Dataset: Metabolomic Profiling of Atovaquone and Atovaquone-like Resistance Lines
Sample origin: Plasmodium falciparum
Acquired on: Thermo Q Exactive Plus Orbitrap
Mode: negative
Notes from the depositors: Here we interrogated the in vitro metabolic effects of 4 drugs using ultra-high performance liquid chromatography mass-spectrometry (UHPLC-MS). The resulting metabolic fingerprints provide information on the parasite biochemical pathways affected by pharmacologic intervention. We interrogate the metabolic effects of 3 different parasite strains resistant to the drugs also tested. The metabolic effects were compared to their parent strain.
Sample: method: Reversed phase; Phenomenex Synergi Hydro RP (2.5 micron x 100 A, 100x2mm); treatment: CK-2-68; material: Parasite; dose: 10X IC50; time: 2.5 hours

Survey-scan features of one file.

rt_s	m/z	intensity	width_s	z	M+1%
46	201.025	1.3e7	4	1	16
46	236.992	8.0e5	3	1	3
46	343.037	3.6e6	3	1	34
48	283.029	3.7e6	5	1	4
48	365.032	2.3e6	5	1	13
49	447.035	2.1e6	5	1	17
66	551.032	6.3e6	10	1	15
66	633.036	3.1e6	10	1	17
66	227.101	1.3e6	9	1	10
66	145.098	1.2e6	17	1	7
66	649.010	4.9e6	9	1	17
66	731.013	2.8e6	10	1	20
67	141.017	1.8e8	12	1	4
67	223.020	3.4e7	13	1	7
67	305.023	3.3e7	11	1	9
67	387.026	2.0e7	10	1	11
67	320.997	1.4e7	10	1	9
67	403.000	1.4e7	9	1	11
67	469.029	1.1e7	10	1	13
67	485.003	9.7e6	9	1	12
67	567.006	7.5e6	9	1	15
67	238.994	4.8e6	10	1	7
67	582.980	3.6e6	9	1	16
67	418.974	3.5e6	9	1	10
67	500.977	3.2e6	9	1	14
67	664.984	2.7e6	9	1	16
67	336.971	2.3e6	9	1	7
67	715.039	1.7e6	10	1	19
67	127.001	8.9e5	13	-	-
67	156.991	1.5e7	10	-	-
67	746.987	1.9e6	10	1	22
67	169.048	1.7e6	13	-	-
67	158.989	1.1e6	12	1	5
68	236.065	9.4e5	5	-	-
68	184.059	2.9e6	5	1	6
68	263.097	2.0e6	4	1	12
68	102.056	1.6e6	4	1	5
68	154.062	1.4e6	5	1	7
68	173.104	1.1e6	5	1	7
68	348.065	1.0e6	3	1	10
68	266.062	9.7e5	4	1	13
71	324.203	9.7e5	4	1	16
72	227.065	3.4e6	3	1	8
72	186.038	2.3e6	3	1	5
72	213.049	2.0e6	3	1	7
72	156.028	9.2e5	3	1	5
72	309.068	8.1e5	3	1	11
73	319.094	8.7e6	3	1	10
73	239.077	4.5e6	9	1	9
73	118.051	1.5e6	2	-	-
73	401.098	1.4e6	3	1	12
73	335.069	9.6e5	3	1	11
73	145.062	2.6e7	6	1	6
73	131.046	5.7e6	4	1	3
73	327.141	5.3e6	3	1	11
73	286.114	4.6e6	2	1	9
73	104.035	2.9e6	4	1	4
73	405.143	2.0e6	3	1	14
73	325.125	1.7e6	3	1	10
73	270.119	1.6e6	2	-	-
73	313.125	1.5e6	3	1	9
73	284.099	1.2e6	2	1	11
73	113.036	1.1e6	4	1	5
73	391.127	9.7e5	3	-	-
73	364.116	9.1e5	3	1	12
73	88.040	7.9e5	6	-	-
73	175.072	7.6e5	4	1	9
74	497.172	6.7e6	3	1	15
74	300.130	3.9e6	2	1	11
74	369.145	1.8e6	5	1	15
74	383.161	5.9e6	5	1	16
74	130.051	1.6e6	7	1	7
74	735.271	9.9e5	6	1	26
77	417.155	1.3e7	8	1	15
77	713.289	2.4e6	6	1	26
77	238.089	1.5e6	10	-	-
77	237.091	3.0e8	9	1	8
77	419.171	1.3e8	8	1	16
77	475.190	4.3e7	6	1	16
77	179.056	5.4e6	10	1	8
77	241.092	4.3e6	9	1	9
77	238.092	1.3e6	10	-	-
78	181.072	6.3e7	10	1	7
80	658.256	1.7e6	6	1	27
82	420.158	7.5e6	7	1	8
82	378.111	5.3e6	7	1	10
82	561.177	1.2e6	7	1	15
82	424.159	1.0e6	8	1	15
83	322.091	2.3e6	9	1	10
84	114.056	3.3e6	9	1	6
85	242.080	3.8e7	10	1	8
85	140.012	2.3e7	10	1	2
85	168.043	9.3e6	10	1	4
85	323.078	4.4e6	8	-	-
85	425.146	1.7e6	7	1	11
85	401.160	1.1e6	12	1	15
86	281.031	1.4e6	8	1	5
86	272.090	8.7e5	9	1	9
86	373.165	7.7e5	6	1	13
88	217.119	1.0e6	6	1	9
89	222.015	1.0e6	9	-	-
89	187.109	7.8e5	5	1	8
90	195.087	6.4e6	5	1	8
92	223.082	9.1e6	6	1	9
92	163.061	9.1e6	5	1	7
92	252.145	1.7e6	5	1	12
93	280.140	7.2e6	5	1	12
94	116.072	2.7e7	6	1	0
94	415.184	2.5e6	8	1	17
94	298.151	2.3e6	7	1	12
94	299.138	1.6e6	6	1	11
94	117.075	1.5e6	6	1	2
95	198.075	2.7e6	7	1	7
95	255.133	1.3e6	5	1	11
100	128.072	1.5e7	6	1	7
101	210.075	2.3e6	7	1	9
105	225.098	4.3e6	7	1	9
105	165.077	4.1e6	6	1	6
107	173.093	7.8e5	6	1	7
108	141.017	1.5e7	55	1	5
108	168.067	1.1e6	13	1	9
108	223.020	1.1e6	40	1	7
108	156.991	9.9e5	48	-	-
115	148.044	9.9e6	6	1	0
115	230.047	2.0e6	7	1	8
131	253.086	1.1e6	5	1	8
143	212.090	3.5e6	20	1	9
143	387.118	2.8e6	27	1	14
143	130.087	5.9e7	8	1	7
143	283.164	2.9e6	7	1	13
143	226.075	9.2e5	8	1	7
155	130.087	6.9e7	7	1	7
155	283.164	3.0e6	6	1	13
155	226.075	1.1e6	8	1	7
155	150.042	1.0e6	7	1	6
158	180.067	2.7e7	8	1	10
158	333.143	1.7e6	7	1	15
158	311.161	9.6e5	5	-	-
159	383.123	1.6e6	6	1	19
159	361.141	1.1e6	6	1	20
161	262.070	1.3e6	9	1	12
165	201.124	1.0e6	7	1	11
169	203.067	1.5e6	8	1	8
170	135.031	1.6e7	7	1	6
170	116.929	4.7e6	204	-	-
170	217.034	1.4e6	8	1	8
175	158.939	9.3e5	51	-	-
179	189.052	5.8e6	9	1	7
179	239.033	2.6e6	8	1	8
184	253.086	1.1e6	8	1	10
186	203.067	1.6e6	10	-	-
190	219.062	1.4e6	9	1	8
193	373.209	1.1e6	8	1	16
193	249.978	1.2e6	107	-	-
198	217.003	3.3e6	44	1	7
198	155.002	8.0e5	46	-	-
199	254.116	1.6e6	7	1	10
204	168.028	8.1e5	4	1	6
205	228.049	1.6e6	5	1	8
206	337.063	8.6e5	12	1	11
207	331.046	8.3e5	17	1	10
208	346.010	7.6e5	17	-	-
209	315.081	7.9e6	17	1	12
211	146.027	1.4e6	5	1	7
212	148.050	3.6e6	13	-	-
212	146.063	1.5e6	3	1	6
213	128.035	1.3e7	12	1	5
213	102.056	4.7e6	12	1	5
213	245.971	1.3e6	16	1	6
213	147.043	9.5e5	13	-	-
214	146.046	4.8e8	12	1	6
214	293.099	8.7e6	12	1	11
216	243.098	4.9e6	10	1	11
216	146.028	1.3e6	3	1	6
218	146.027	1.4e6	2	1	6
219	146.064	1.0e6	8	-	-
223	229.083	5.5e7	10	1	10
223	398.118	1.9e6	10	1	15
227	187.109	9.8e5	7	1	8
227	382.173	4.2e6	8	1	17
229	228.049	1.1e6	24	-	-
237	151.061	1.5e6	114	1	6
238	87.045	9.0e6	237	-	-
249	217.003	3.2e6	30	-	-
262	287.050	4.0e6	13	1	9
262	292.060	1.2e6	12	1	5
264	132.030	6.7e7	13	1	4
264	137.040	9.2e6	13	1	0
264	115.004	1.8e6	13	-	-
264	88.040	1.7e6	13	-	-
270	214.033	1.4e6	23	-	-
276	171.041	4.5e6	11	1	7
276	189.052	3.2e6	11	1	6
276	211.034	9.0e5	11	1	6
285	246.073	1.3e6	14	1	9
307	203.067	9.5e5	16	1	8
316	233.078	3.7e6	13	1	9
335	290.099	1.0e6	14	1	11
343	333.059	8.5e5	9	1	10
346	249.978	1.3e6	151	-	-
